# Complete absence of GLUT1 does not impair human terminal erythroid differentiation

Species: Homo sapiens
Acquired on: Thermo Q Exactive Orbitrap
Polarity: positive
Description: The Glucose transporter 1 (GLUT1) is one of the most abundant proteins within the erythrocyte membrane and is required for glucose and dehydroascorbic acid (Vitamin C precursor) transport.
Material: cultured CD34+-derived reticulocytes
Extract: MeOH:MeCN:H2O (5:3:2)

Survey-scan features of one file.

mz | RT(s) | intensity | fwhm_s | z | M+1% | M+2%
426.3723 | 220 | 3.2e4 | 4 | 1 | 32 | -
86.0607 | 220 | 1.7e4 | 28 | - | - | -
142.0975 | 220 | 1.3e4 | 30 | - | - | -
185.1146 | 220 | 1.1e4 | 35 | - | - | -
641.4778 | 220 | 1.1e4 | 4 | - | - | -
841.5743 | 220 | 1.1e4 | 6 | - | - | -
834.5965 | 220 | 1.0e4 | 5 | - | - | -
159.1168 | 220 | 8.3e3 | 3 | - | - | -
267.1562 | 220 | 7.3e3 | 4 | - | - | -
257.1356 | 220 | 7.2e3 | 33 | - | - | -
168.1130 | 220 | 6.7e3 | 5 | - | - | -
800.5518 | 221 | 1.8e4 | 19 | - | - | -
145.1011 | 221 | 1.3e4 | 4 | - | - | -
133.1012 | 221 | 1.1e4 | 4 | - | - | -
907.7717 | 221 | 8.7e3 | 5 | - | - | -
862.5078 | 221 | 7.8e3 | 8 | - | - | -
193.1310 | 221 | 6.8e3 | 3 | - | - | -
703.5098 | 222 | 6.9e3 | 2 | - | - | -
146.1175 | 222 | 6.5e3 | 3 | - | - | -
467.1014 | 223 | 1.3e5 | 4 | 1 | 44 | 22
684.2019 | 223 | 6.1e4 | 8 | 1 | 63 | 42
146.1538 | 223 | 1.0e4 | 4 | - | - | -
955.5679 | 223 | 2.4e5 | 2 | 1 | 59 | 24
101.0714 | 223 | 2.3e5 | 30 | - | - | -
103.9560 | 223 | 2.2e5 | 3 | - | - | -
121.9663 | 223 | 2.1e5 | 3 | - | - | -
934.6386 | 223 | 1.9e5 | 3 | 1 | 58 | 20
353.2191 | 223 | 1.8e5 | 2 | - | - | -
128.1434 | 223 | 1.7e5 | 2 | - | - | -
131.9617 | 223 | 1.6e5 | 2 | - | - | -
184.8887 | 223 | 1.4e5 | 2 | - | - | -
184.0579 | 223 | 1.4e5 | 34 | - | - | -
171.1854 | 223 | 1.3e5 | 2 | 1 | 9 | -
330.2031 | 223 | 1.2e5 | 2 | - | - | -
218.9195 | 223 | 1.2e5 | 2 | - | - | -
130.1591 | 223 | 1.1e5 | 4 | - | - | -
82.9456 | 223 | 1.1e5 | 13 | - | - | -
289.1766 | 223 | 9.9e4 | 2 | 1 | 11 | -
162.9068 | 223 | 9.7e4 | 3 | - | - | -
362.9256 | 223 | 9.6e4 | 2 | - | - | -
105.9541 | 223 | 9.4e4 | 2 | - | - | -
242.9251 | 223 | 9.4e4 | 2 | - | - | -
430.9131 | 223 | 8.5e4 | 2 | - | - | -
462.1458 | 223 | 7.7e4 | 4 | 1 | 35 | 28
252.8760 | 223 | 7.1e4 | 2 | - | - | -
133.9599 | 223 | 6.8e4 | 3 | - | - | -
118.1229 | 223 | 6.7e4 | 5 | - | - | -
150.1276 | 223 | 6.6e4 | 3 | - | - | -
107.9672 | 223 | 6.4e4 | 2 | - | - | -
207.1238 | 223 | 5.7e4 | 3 | - | - | -
352.8969 | 223 | 5.6e4 | 2 | - | - | -
962.6697 | 223 | 5.6e4 | 2 | - | - | -
194.1174 | 223 | 5.3e4 | 3 | - | - | -
248.1634 | 223 | 4.9e4 | 3 | - | - | -
178.1224 | 223 | 4.8e4 | 3 | - | - | -
115.1233 | 223 | 4.8e4 | 30 | - | - | -
232.8963 | 223 | 4.3e4 | 2 | - | - | -
190.9016 | 223 | 4.2e4 | 2 | - | - | -
122.0966 | 223 | 4.2e4 | 3 | - | - | -
112.1124 | 223 | 4.2e4 | 91 | - | - | -
258.1458 | 223 | 3.9e4 | 6 | - | - | -
420.8842 | 223 | 3.9e4 | 2 | - | - | -
445.1194 | 223 | 3.8e4 | 4 | 1 | 33 | -
206.8937 | 223 | 3.7e4 | 2 | - | - | -
294.9385 | 223 | 3.6e4 | 2 | - | - | -
213.1415 | 223 | 3.6e4 | 93 | - | - | -
204.0978 | 223 | 3.5e4 | 19 | - | - | -
135.0029 | 223 | 3.4e4 | 11 | - | - | -
242.8473 | 223 | 3.3e4 | 2 | - | - | -
498.9003 | 223 | 3.0e4 | 2 | - | - | -
243.9413 | 223 | 2.9e4 | 2 | - | - | -
320.8632 | 223 | 2.9e4 | 2 | - | - | -
180.1017 | 223 | 2.9e4 | 6 | - | - | -
86.0971 | 223 | 2.9e4 | 3 | - | - | -
148.9352 | 223 | 2.7e4 | 2 | - | - | -
139.1229 | 223 | 2.6e4 | 2 | - | - | -
141.0658 | 223 | 2.6e4 | 27 | - | - | -
116.1073 | 223 | 2.6e4 | 4 | - | - | -
136.1120 | 223 | 2.5e4 | 2 | - | - | -
141.1022 | 223 | 2.4e4 | 5 | - | - | -
208.8908 | 223 | 2.4e4 | 2 | - | - | -
172.0941 | 223 | 2.3e4 | 2 | - | - | -
141.1385 | 223 | 2.3e4 | 2 | - | - | -
703.2129 | 223 | 2.1e4 | 3 | 1 | 56 | -
155.1541 | 223 | 2.1e4 | 3 | - | - | -
850.5524 | 223 | 1.9e4 | 2 | - | - | -
182.1174 | 223 | 1.9e4 | 2 | - | - | -
167.1542 | 223 | 1.9e4 | 2 | - | - | -
225.1345 | 223 | 1.8e4 | 3 | - | - | -
213.0868 | 223 | 1.8e4 | 36 | - | - | -
270.9772 | 223 | 1.8e4 | 2 | - | - | -
116.0821 | 223 | 1.6e4 | 2 | - | - | -
276.1187 | 223 | 1.6e4 | 34 | - | - | -
318.1669 | 223 | 1.5e4 | 7 | - | - | -
125.0842 | 223 | 1.5e4 | 29 | - | - | -
815.5378 | 223 | 1.5e4 | 12 | - | - | -
315.1671 | 223 | 1.5e4 | 5 | - | - | -
185.8888 | 223 | 1.4e4 | 2 | - | - | -
415.1743 | 223 | 1.3e4 | 2 | - | - | -
204.1235 | 223 | 1.2e4 | 34 | - | - | -
147.9773 | 223 | 1.1e4 | 2 | - | - | -
385.1776 | 223 | 9.9e3 | 2 | - | - | -
173.2011 | 224 | 2.6e5 | 2 | - | - | -
189.1132 | 224 | 1.7e5 | 2 | - | - | -
312.1926 | 224 | 1.7e5 | 2 | - | - | -
206.1398 | 224 | 1.2e5 | 2 | - | - | -
804.5500 | 224 | 1.0e5 | 16 | 1 | 54 | -
166.0974 | 224 | 9.3e4 | 4 | - | - | -
148.0868 | 224 | 8.4e4 | 2 | - | - | -
288.1926 | 224 | 7.2e4 | 2 | - | - | -
271.1661 | 224 | 6.3e4 | 2 | - | - | -
125.0711 | 224 | 5.8e4 | 30 | - | - | -
792.5525 | 224 | 4.6e4 | 12 | 1 | 64 | -
106.9509 | 224 | 3.6e4 | 2 | - | - | -
96.9223 | 224 | 3.5e4 | 3 | - | - | -
295.1661 | 224 | 3.5e4 | 1 | - | - | -
201.2323 | 224 | 3.1e4 | 2 | - | - | -
125.0822 | 224 | 3.0e4 | 2 | - | - | -
177.1134 | 224 | 2.9e4 | 27 | - | - | -
174.9379 | 224 | 2.7e4 | 2 | - | - | -
702.2124 | 224 | 2.5e4 | 2 | - | - | -
194.1538 | 224 | 2.4e4 | 2 | - | - | -
148.0967 | 224 | 2.1e4 | 3 | - | - | -
488.3104 | 224 | 2.1e4 | 2 | - | - | -
779.5757 | 224 | 1.9e4 | 18 | - | - | -
697.5242 | 224 | 1.8e4 | 2 | - | - | -
127.1231 | 224 | 1.3e4 | 2 | - | - | -
129.1023 | 224 | 1.3e4 | 2 | - | - | -
150.1124 | 224 | 1.2e4 | 2 | - | - | -
592.3963 | 224 | 1.0e4 | 3 | - | - | -
98.9192 | 224 | 9.5e3 | 2 | - | - | -
163.9069 | 224 | 9.3e3 | 2 | - | - | -
117.1389 | 224 | 2.0e5 | 2 | - | - | -
115.5739 | 224 | 1.3e5 | 6 | - | - | -
249.9149 | 224 | 8.5e4 | 1 | - | - | -
72.0816 | 224 | 5.0e4 | 2 | - | - | -
726.5605 | 224 | 4.9e4 | 2 | - | - | -
277.9097 | 224 | 3.8e4 | 2 | - | - | -
840.5712 | 224 | 2.7e4 | 2 | - | - | -
818.5987 | 224 | 1.9e4 | 8 | - | - | -
84.0815 | 224 | 1.9e4 | 30 | - | - | -
797.5488 | 224 | 1.5e4 | 3 | - | - | -
119.0898 | 225 | 2.7e4 | 2 | - | - | -
103.0508 | 225 | 1.3e5 | 2 | - | - | -
786.6008 | 225 | 1.0e5 | 4 | - | - | -
83.0381 | 225 | 1.0e5 | 1 | - | - | -
334.9110 | 225 | 2.7e5 | 2 | - | - | -
173.0671 | 225 | 2.6e5 | 2 | - | - | -
166.9883 | 225 | 2.0e5 | 3 | - | - | -
401.7613 | 225 | 1.8e5 | 3 | 2 | 45 | -
202.9959 | 225 | 1.8e5 | 3 | - | - | -
182.0221 | 225 | 1.7e5 | 3 | - | - | -
324.8828 | 225 | 1.4e5 | 3 | - | - | -
169.0457 | 225 | 1.4e5 | 2 | - | - | -
224.9879 | 225 | 1.3e5 | 9 | - | - | -
114.9803 | 225 | 1.2e5 | 3 | - | - | -
74.0343 | 225 | 1.1e5 | 5 | - | - | -
164.0667 | 225 | 1.0e5 | 2 | - | - | -
128.0194 | 225 | 9.3e4 | 1 | - | - | -
255.9386 | 225 | 9.1e4 | 8 | - | - | -
302.8971 | 225 | 7.1e4 | 3 | - | - | -
336.9073 | 225 | 6.3e4 | 1 | - | - | -
74.0330 | 226 | 2.5e5 | 4 | - | - | -
127.9678 | 226 | 2.5e5 | 4 | - | - | -
228.0073 | 226 | 2.3e5 | 3 | - | - | -
211.0103 | 226 | 2.3e5 | 3 | - | - | -
74.5314 | 226 | 2.2e5 | 4 | - | - | -
162.9935 | 226 | 2.2e5 | 3 | - | - | -
169.9838 | 226 | 2.2e5 | 4 | - | - | -
478.3286 | 226 | 2.1e5 | 3 | - | - | -
84.9604 | 226 | 2.0e5 | 7 | - | - | -
101.0119 | 226 | 1.9e5 | 3 | - | - | -
714.8093 | 226 | 1.7e5 | 2 | - | - | -
84.9952 | 226 | 1.7e5 | 4 | - | - | -
161.9695 | 226 | 1.6e5 | 5 | - | - | -
144.9567 | 226 | 1.5e5 | 4 | - | - | -
147.9519 | 226 | 1.4e5 | 5 | - | - | -
857.3671 | 226 | 1.4e5 | 2 | - | - | -
178.0061 | 226 | 1.4e5 | 6 | - | - | -
101.0104 | 226 | 1.3e5 | 7 | - | - | -
761.5878 | 226 | 1.3e5 | 5 | - | - | -
92.0038 | 226 | 1.3e5 | 1 | - | - | -
83.5366 | 226 | 1.3e5 | 5 | - | - | -
203.0215 | 226 | 1.2e5 | 7 | - | - | -
273.9165 | 226 | 1.2e5 | 2 | - | - | -
322.8841 | 226 | 1.2e5 | 7 | - | - | -
187.9806 | 226 | 1.0e5 | 3 | - | - | -
295.8811 | 226 | 9.7e4 | 2 | - | - | -
250.8631 | 226 | 9.1e4 | 2 | - | - | -
114.5185 | 226 | 9.1e4 | 3 | - | - | -
93.0057 | 226 | 9.0e4 | 3 | - | - | -
198.0170 | 226 | 8.9e4 | 4 | - | - | -
734.5663 | 226 | 8.3e4 | 2 | - | - | -
386.7482 | 226 | 7.6e4 | 3 | - | - | -
94.5441 | 226 | 6.7e4 | 2 | - | - | -
208.0151 | 226 | 2.5e5 | 2 | - | - | -
118.0283 | 226 | 2.0e5 | 3 | - | - | -
239.1057 | 226 | 1.9e5 | 4 | - | - | -
133.5300 | 226 | 1.9e5 | 3 | - | - | -
157.9884 | 226 | 1.7e5 | 8 | - | - | -
104.0307 | 226 | 1.4e5 | 2 | - | - | -
133.0331 | 226 | 1.4e5 | 2 | - | - | -
99.9696 | 226 | 1.1e5 | 5 | - | - | -
779.4249 | 226 | 1.0e5 | 6 | - | - | -
204.0202 | 226 | 1.0e5 | 1 | - | - | -
71.9910 | 226 | 8.7e4 | 2 | - | - | -
315.9288 | 226 | 8.3e4 | 2 | - | - | -
756.5503 | 226 | 8.2e4 | 2 | - | - | -
144.9884 | 226 | 8.0e4 | 2 | - | - | -
184.0017 | 226 | 7.7e4 | 7 | - | - | -
811.6671 | 226 | 6.8e4 | 2 | - | - | -
343.9238 | 226 | 6.8e4 | 2 | - | - | -
97.9918 | 226 | 6.1e4 | 3 | - | - | -
190.9781 | 226 | 1.2e5 | 5 | - | - | -
675.5417 | 226 | 1.1e5 | 4 | - | - | -
171.9593 | 226 | 1.1e5 | 8 | - | - | -
180.0064 | 226 | 9.8e4 | 5 | - | - | -
890.7057 | 226 | 8.1e4 | 3 | - | - | -
317.6594 | 227 | 2.6e5 | 2 | - | - | -
141.9515 | 227 | 2.1e5 | 5 | - | - | -
217.9791 | 227 | 2.0e5 | 5 | - | - | -
267.6465 | 227 | 1.7e5 | 2 | - | - | -
137.9228 | 227 | 1.4e5 | 6 | - | - | -
157.9939 | 227 | 1.3e5 | 8 | - | - | -
102.5090 | 227 | 1.2e5 | 6 | - | - | -
82.0145 | 227 | 1.1e5 | 4 | - | - | -
83.5177 | 227 | 1.0e5 | 7 | - | - | -
354.9315 | 227 | 1.0e5 | 6 | - | - | -
276.6331 | 227 | 9.7e4 | 2 | - | - | -
714.6415 | 227 | 9.2e4 | 3 | - | - | -
274.9022 | 227 | 8.3e4 | 3 | - | - | -
271.8939 | 227 | 7.4e4 | 5 | - | - | -
857.2668 | 227 | 6.9e4 | 4 | - | - | -
382.2712 | 227 | 2.3e5 | 5 | - | - | -
184.0732 | 227 | 2.2e5 | 4 | - | - | -
518.3210 | 227 | 2.1e5 | 2 | - | - | -
160.9835 | 227 | 1.8e5 | 8 | - | - | -
151.9797 | 227 | 1.5e5 | 7 | - | - | -
419.7481 | 227 | 1.3e5 | 3 | - | - | -
147.9934 | 227 | 1.2e5 | 5 | - | - | -
779.6087 | 227 | 1.2e5 | 4 | - | - | -
308.0906 | 227 | 1.1e5 | 4 | - | - | -
191.0143 | 227 | 1.1e5 | 4 | - | - | -
102.9548 | 227 | 1.1e5 | 5 | - | - | -
171.9838 | 227 | 8.6e4 | 4 | - | - | -
196.9933 | 227 | 7.3e4 | 2 | - | - | -
385.7477 | 227 | 6.7e4 | 4 | - | - | -
721.2381 | 227 | 6.1e4 | 3 | - | - | -
150.9957 | 227 | 2.6e5 | 16 | - | - | -
100.0116 | 227 | 2.6e5 | 5 | - | - | -
82.0230 | 227 | 2.4e5 | 5 | - | - | -
135.9255 | 227 | 2.0e5 | 5 | - | - | -
118.9675 | 227 | 1.7e5 | 7 | - | - | -
166.9907 | 227 | 1.4e5 | 7 | - | - | -
131.0220 | 227 | 1.2e5 | 6 | - | - | -
108.5235 | 227 | 1.1e5 | 6 | - | - | -
166.9542 | 227 | 1.0e5 | 5 | - | - | -
74.9383 | 227 | 8.8e4 | 16 | - | - | -
130.9605 | 227 | 6.9e4 | 4 | - | - | -
399.7634 | 228 | 2.5e5 | 6 | - | - | -
79.9974 | 228 | 2.2e5 | 6 | - | - | -
110.9536 | 228 | 1.5e5 | 5 | - | - | -
407.7554 | 228 | 1.1e5 | 5 | - | - | -
298.6456 | 228 | 1.1e5 | 2 | - | - | -
114.9566 | 228 | 1.1e5 | 9 | - | - | -
418.7475 | 228 | 1.0e5 | 7 | - | - | -
138.9568 | 228 | 9.0e4 | 6 | - | - | -
329.2696 | 228 | 7.3e4 | 4 | - | - | -
181.9776 | 228 | 6.8e4 | 4 | - | - | -
116.9622 | 228 | 2.2e5 | 17 | - | - | -
135.9274 | 228 | 1.8e5 | 5 | - | - | -
275.6327 | 228 | 1.8e5 | 3 | - | - | -
206.0206 | 228 | 1.3e5 | 7 | - | - | -
120.9689 | 228 | 9.4e4 | 6 | - | - | -
164.9908 | 228 | 9.0e4 | 7 | - | - | -
175.9540 | 228 | 8.3e4 | 10 | - | - | -
138.9589 | 228 | 1.9e5 | 2 | - | - | -
101.0120 | 228 | 1.6e5 | 3 | - | - | -
300.8968 | 228 | 9.7e4 | 15 | - | - | -
97.9329 | 228 | 9.4e4 | 12 | - | - | -
119.9572 | 229 | 1.7e5 | 19 | - | - | -
400.2649 | 229 | 1.4e5 | 6 | - | - | -
279.8603 | 229 | 1.1e5 | 5 | - | - | -
127.9754 | 229 | 7.6e4 | 7 | - | - | -
522.3548 | 229 | 2.4e5 | 4 | 1 | 37 | -
288.6405 | 229 | 2.1e5 | 3 | - | - | -
190.9667 | 229 | 2.1e5 | 10 | - | - | -
857.4678 | 229 | 1.4e5 | 7 | - | - | -
289.6407 | 229 | 1.1e5 | 3 | - | - | -
92.0375 | 229 | 7.6e4 | 5 | - | - | -
203.9710 | 230 | 2.5e5 | 3 | - | - | -
110.9410 | 230 | 8.8e4 | 18 | - | - | -
104.0307 | 230 | 7.6e4 | 3 | - | - | -
130.9330 | 230 | 6.5e4 | 7 | - | - | -
158.9486 | 230 | 2.0e5 | 9 | - | - | -
160.9491 | 230 | 1.9e5 | 3 | - | - | -
286.9057 | 230 | 1.6e5 | 4 | - | - | -
952.6302 | 230 | 1.2e5 | 4 | - | - | -
256.9154 | 230 | 1.2e5 | 6 | - | - | -
227.9825 | 230 | 7.5e4 | 6 | - | - | -
162.9445 | 230 | 7.0e4 | 2 | - | - | -
234.0971 | 230 | 6.6e4 | 6 | - | - | -
779.5171 | 230 | 1.5e5 | 2 | - | - | -
245.8795 | 230 | 1.2e5 | 5 | - | - | -
225.9113 | 230 | 6.9e4 | 5 | - | - | -
354.8402 | 230 | 5.8e4 | 3 | - | - | -
173.9598 | 231 | 1.9e5 | 15 | - | - | -
215.9795 | 231 | 1.5e5 | 11 | - | - | -
153.9823 | 231 | 1.3e5 | 11 | - | - | -
69.4935 | 231 | 1.0e5 | 16 | - | - | -
261.8945 | 231 | 4.9e4 | 2 | - | - | -
280.9151 | 231 | 2.2e5 | 7 | - | - | -
779.6995 | 231 | 1.2e5 | 6 | - | - | -
249.9129 | 231 | 1.1e5 | 8 | - | - | -
315.8839 | 231 | 6.5e4 | 3 | - | - | -
192.9639 | 231 | 5.9e4 | 5 | - | - | -
266.9377 | 231 | 5.8e4 | 4 | - | - | -
272.8811 | 231 | 5.7e4 | 2 | - | - | -
714.6417 | 231 | 1.6e5 | 2 | - | - | -
274.8573 | 231 | 1.4e5 | 8 | - | - | -
714.8916 | 232 | 8.5e4 | 2 | - | - | -
254.9151 | 232 | 1.7e5 | 7 | - | - | -
213.8887 | 232 | 1.3e5 | 9 | - | - | -
270.8861 | 232 | 1.3e5 | 6 | - | - | -
857.3697 | 232 | 1.0e5 | 2 | - | - | -
952.5195 | 232 | 8.3e4 | 3 | - | - | -
310.8552 | 232 | 8.1e4 | 15 | - | - | -
242.8835 | 233 | 2.6e5 | 8 | - | - | -
239.8887 | 233 | 2.4e5 | 8 | - | - | -
98.0718 | 233 | 1.0e5 | 3 | - | - | -
857.2680 | 233 | 9.6e4 | 5 | - | - | -
171.0343 | 233 | 4.5e4 | 4 | - | - | -
78.5011 | 233 | 1.8e5 | 3 | - | - | -
105.5202 | 233 | 9.4e4 | 12 | - | - | -
81.9996 | 233 | 7.9e4 | 3 | - | - | -
130.0499 | 233 | 5.0e4 | 4 | - | - | -
92.0067 | 234 | 1.9e5 | 4 | - | - | -
132.9302 | 234 | 9.0e4 | 17 | - | - | -
779.3341 | 234 | 7.7e4 | 3 | - | - | -
69.0456 | 234 | 5.3e4 | 7 | - | - | -
153.0109 | 234 | 4.2e4 | 3 | - | - | -
166.4864 | 234 | 1.8e5 | 15 | - | - | -
153.9590 | 234 | 1.2e5 | 16 | - | - | -
100.0761 | 234 | 7.1e4 | 5 | - | - | -
536.1646 | 234 | 6.3e4 | 3 | - | - | -
83.9305 | 234 | 6.0e4 | 9 | - | - | -
187.9844 | 234 | 4.9e4 | 3 | - | - | -
303.8834 | 234 | 1.8e5 | 10 | - | - | -
130.5334 | 234 | 1.6e5 | 16 | - | - | -
271.9161 | 234 | 1.4e5 | 15 | - | - | -
445.1190 | 234 | 6.2e4 | 1 | - | - | -
308.8574 | 235 | 1.6e5 | 9 | - | - | -
80.0502 | 235 | 1.1e5 | 15 | - | - | -
314.8492 | 235 | 9.4e4 | 11 | - | - | -
133.9743 | 235 | 7.9e4 | 9 | - | - | -
166.9829 | 235 | 7.6e4 | 8 | - | - | -
191.0143 | 235 | 5.0e4 | 4 | - | - | -
139.9955 | 235 | 1.4e5 | 9 | - | - | -
89.0034 | 235 | 1.3e5 | 6 | - | - | -
316.8908 | 235 | 1.1e5 | 11 | - | - | -
659.9776 | 235 | 9.4e4 | 2 | - | - | -
285.3992 | 235 | 7.9e4 | 9 | - | - | -
267.8309 | 235 | 6.9e4 | 7 | - | - | -
78.5010 | 235 | 2.2e5 | 1 | - | - | -
92.0061 | 235 | 1.8e5 | 8 | - | - | -
420.7872 | 235 | 1.4e5 | 8 | - | - | -
179.9853 | 235 | 1.3e5 | 13 | - | - | -
183.9818 | 235 | 1.1e5 | 10 | - | - | -
180.0216 | 235 | 8.8e4 | 12 | - | - | -
108.5249 | 235 | 7.9e4 | 8 | - | - | -
110.9643 | 235 | 7.6e4 | 8 | - | - | -
264.8860 | 235 | 6.8e4 | 2 | - | - | -
279.1587 | 235 | 5.5e4 | 4 | - | - | -
138.9588 | 236 | 1.8e5 | 4 | - | - | -
173.9564 | 236 | 1.2e5 | 14 | - | - | -
714.5579 | 236 | 1.2e5 | 10 | - | - | -
99.5144 | 236 | 9.8e4 | 2 | - | - | -
392.7917 | 236 | 6.5e4 | 6 | - | - | -
130.9330 | 236 | 5.4e4 | 2 | - | - | -
71.9302 | 236 | 4.6e4 | 3 | - | - | -
151.9373 | 236 | 1.4e5 | 22 | - | - | -
162.4716 | 236 | 1.3e5 | 7 | - | - | -
190.9433 | 236 | 8.7e4 | 10 | - | - | -
306.8938 | 236 | 8.2e4 | 9 | - | - | -
273.8911 | 236 | 7.5e4 | 5 | - | - | -
305.8988 | 236 | 2.7e5 | 7 | - | - | -
224.0114 | 236 | 2.0e5 | 8 | - | - | -
129.9585 | 236 | 1.3e5 | 8 | - | - | -
89.0034 | 236 | 1.2e5 | 2 | - | - | -
145.9732 | 236 | 1.2e5 | 8 | - | - | -
68.4905 | 236 | 1.1e5 | 11 | - | - | -
301.8864 | 236 | 1.1e5 | 4 | - | - | -
90.9039 | 236 | 9.6e4 | 13 | - | - | -
278.8613 | 236 | 8.5e4 | 7 | - | - | -
395.7948 | 236 | 8.2e4 | 5 | - | - | -
263.9083 | 236 | 6.5e4 | 2 | - | - | -
387.8136 | 236 | 6.5e4 | 6 | - | - | -
175.4917 | 236 | 6.4e4 | 5 | - | - | -
299.9123 | 237 | 1.6e5 | 12 | - | - | -
78.4993 | 237 | 1.5e5 | 2 | - | - | -
